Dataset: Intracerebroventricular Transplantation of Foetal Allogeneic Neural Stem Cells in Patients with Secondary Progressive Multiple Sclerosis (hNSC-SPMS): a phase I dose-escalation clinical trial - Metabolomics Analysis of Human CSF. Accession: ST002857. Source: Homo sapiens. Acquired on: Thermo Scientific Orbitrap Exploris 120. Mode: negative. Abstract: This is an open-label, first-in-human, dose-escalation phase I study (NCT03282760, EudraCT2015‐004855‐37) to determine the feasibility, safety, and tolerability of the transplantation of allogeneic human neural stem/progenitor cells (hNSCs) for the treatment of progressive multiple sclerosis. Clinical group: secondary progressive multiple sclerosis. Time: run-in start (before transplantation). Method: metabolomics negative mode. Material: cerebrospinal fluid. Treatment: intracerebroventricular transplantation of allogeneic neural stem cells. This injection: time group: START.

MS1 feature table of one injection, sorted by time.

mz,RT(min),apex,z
119.9470,2.57,2.6e5,-
143.9915,2.57,2.3e5,-
112.9993,2.57,2.2e5,-
173.0455,2.57,2.2e5,-
135.9710,2.57,2.1e5,-
519.3906,2.58,4.0e5,-
701.5937,2.58,3.8e5,-
408.2686,2.58,3.7e5,-
611.3838,2.58,3.7e5,-
897.1533,2.58,2.5e5,-
612.3312,2.58,2.1e5,-
101.0244,2.58,2.1e5,-
66.0098,2.58,1.8e5,-
869.1658,2.58,1.3e6,1
126.9050,2.58,6.2e5,-
930.1331,2.58,3.1e5,-
126.9359,2.58,1.5e5,-
676.1078,2.59,1.1e6,-
543.4815,2.59,9.8e5,-
595.1019,2.59,4.8e5,-
896.1841,2.59,4.3e5,-
297.2435,2.59,3.8e5,-
898.1826,2.59,2.7e5,-
180.0337,2.59,2.0e5,-
347.2439,2.59,1.4e6,1
587.3392,2.59,5.5e5,-
375.0246,2.59,2.2e5,-
589.3356,2.59,2.2e5,-
103.0037,2.59,2.1e5,-
944.1850,2.59,1.9e5,-
351.2028,2.59,2.5e5,-
417.3222,2.59,2.4e5,1
653.4589,2.59,1.1e5,-
520.3938,2.59,9.3e4,-
519.1037,2.60,3.6e5,-
932.1305,2.60,3.2e5,-
645.1304,2.60,3.0e5,1
375.0422,2.60,1.7e5,-
958.1504,2.60,1.5e5,-
306.2011,2.60,1.4e5,-
720.1500,2.60,1.1e5,-
953.1768,2.60,1.0e5,-
613.5602,2.60,1.0e5,-
779.5171,2.60,9.1e4,-
579.0703,2.60,9.0e4,-
194.9058,2.60,7.8e4,-
934.1285,2.60,6.8e4,-
425.0709,2.60,2.2e5,1
301.0233,2.60,1.7e5,-
721.1465,2.60,1.4e5,-
954.1230,2.60,8.5e4,-
711.0528,2.60,8.3e4,-
419.1517,2.60,6.9e4,-
65.0145,2.61,8.6e5,-
513.0876,2.61,6.5e5,1
537.1320,2.61,5.3e5,1
655.4216,2.61,3.8e5,1
387.0608,2.61,3.7e5,-
477.1108,2.61,3.5e5,-
357.0503,2.61,1.3e5,-
571.1116,2.61,9.4e4,-
526.2033,2.61,6.9e4,-
647.1099,2.61,1.1e6,1
357.0137,2.61,5.5e5,1
574.0910,2.61,4.9e5,-
674.1284,2.61,3.7e5,1
577.0851,2.61,1.5e5,-
787.0518,2.61,1.3e5,-
785.0535,2.61,1.0e5,-
147.9465,2.61,8.2e4,-
321.0628,2.61,6.7e4,-
865.0720,2.61,6.6e4,-
389.0765,2.62,8.1e5,1
78.9189,2.62,5.1e5,-
298.0464,2.62,4.5e5,-
167.0201,2.62,3.7e5,-
600.1098,2.62,3.3e5,1
671.0451,2.62,1.9e5,1
525.0769,2.62,1.5e5,-
723.1077,2.62,1.5e5,-
93.0206,2.62,1.5e5,-
277.2174,2.62,1.4e5,-
582.1045,2.62,7.5e4,-
199.1703,2.62,7.0e4,-
160.0377,2.62,1.3e5,-
793.1412,2.62,8.2e4,-
616.1048,2.63,8.0e5,1
391.0194,2.63,6.7e5,1
449.0435,2.63,4.9e5,-
676.1079,2.63,4.9e5,1
136.8632,2.63,4.2e5,-
553.1093,2.63,2.8e5,1
805.1048,2.63,2.5e5,1
467.1235,2.63,1.7e5,-
535.0985,2.63,1.3e5,-
509.0103,2.63,1.1e5,-
731.0476,2.63,1.0e5,-
467.0529,2.63,8.9e4,-
725.0872,2.63,1.4e6,1
248.0799,2.63,4.4e5,-
595.1017,2.63,3.6e5,-
613.0758,2.63,3.2e5,1
653.0848,2.63,2.8e5,1
161.0456,2.63,1.7e5,-
753.1060,2.63,1.7e5,-
377.0037,2.63,1.5e5,-
451.0400,2.63,1.4e5,-
433.0122,2.63,1.3e5,-
509.0645,2.63,1.0e5,-
224.8035,2.63,1.0e5,-
898.1536,2.63,8.3e4,-
671.2676,2.64,5.2e5,-
753.2265,2.64,2.7e5,1
698.2862,2.64,1.9e5,-
318.9800,2.64,9.1e4,-
74.9908,2.64,6.5e4,-
573.0910,2.64,1.3e6,-
893.1560,2.64,1.0e6,-
894.1566,2.64,9.3e5,1
789.1446,2.64,7.2e5,1
803.1066,2.64,4.7e5,1
931.1307,2.64,2.9e5,-
649.0529,2.64,2.6e5,1
681.2965,2.64,2.5e5,-
786.1450,2.64,8.9e4,-
826.1431,2.64,7.6e4,1
864.1396,2.64,7.3e4,-
391.3149,2.64,1.0e6,-
575.0877,2.64,7.7e5,1
861.0749,2.64,4.5e5,1
929.1328,2.64,3.8e5,-
569.4971,2.64,2.4e5,-
537.1143,2.64,1.8e5,-
570.5000,2.64,1.5e5,-
819.1366,2.64,1.4e5,1
321.2049,2.64,9.6e4,-
119.0350,2.64,8.5e4,-
158.8710,2.64,7.6e4,-
217.8539,2.64,7.5e4,-
161.0218,2.64,6.5e4,-
647.1098,2.65,1.1e6,1
674.1284,2.65,4.3e5,1
299.0441,2.65,3.6e5,-
169.8337,2.65,1.2e5,-
535.4125,2.65,1.0e5,-
669.2992,2.65,8.0e4,-
256.8463,2.65,7.6e4,-
222.1247,2.65,7.2e4,-
315.0578,2.65,4.1e5,-
166.9937,2.65,2.4e5,-
651.1050,2.65,2.2e5,-
93.0206,2.65,1.6e5,-
387.2752,2.65,1.1e5,-
135.8948,2.65,8.3e4,-
537.1321,2.66,7.7e5,1
392.3094,2.66,2.8e5,-
597.0813,2.66,2.4e5,1
194.9059,2.66,1.1e5,-
121.0156,2.66,9.2e4,-
725.0872,2.66,1.3e6,1
375.2754,2.66,7.0e5,1
513.0878,2.66,5.7e5,1
752.1060,2.66,3.1e5,-
754.1037,2.66,1.5e5,-
351.2306,2.66,1.5e5,-
446.0853,2.66,1.1e5,-
807.0459,2.66,9.7e4,-
540.1068,2.66,8.9e4,-
477.1110,2.67,2.4e5,-
114.9493,2.67,7.3e4,-
403.3248,2.67,7.0e4,-
136.8632,2.67,4.8e5,-
463.3279,2.67,1.9e5,-
340.2034,2.67,1.4e5,-
309.1743,2.67,1.4e5,-
241.2173,2.67,1.2e5,-
279.1637,2.67,1.0e5,-
635.0547,2.67,1.0e5,-
114.0197,2.67,8.2e4,-
119.9329,2.67,8.0e4,-
659.0271,2.68,7.9e5,1
593.1771,2.68,5.9e5,1
749.0772,2.68,3.4e5,1
149.0608,2.68,2.7e5,-
167.0201,2.68,2.7e5,-
713.0699,2.68,2.5e5,-
156.9123,2.68,2.2e5,-
94.9251,2.68,1.8e5,-
172.9579,2.68,1.7e5,-
534.3541,2.68,1.7e5,-
755.1010,2.68,1.6e5,-
657.0478,2.68,1.6e5,-
418.3441,2.68,1.5e5,-
825.1425,2.68,1.4e5,-
159.0664,2.68,1.4e5,-
449.0977,2.68,1.3e5,-
408.2683,2.68,1.3e5,-
171.1391,2.68,1.3e5,-
285.0832,2.68,1.2e5,-
669.1206,2.68,1.2e5,-
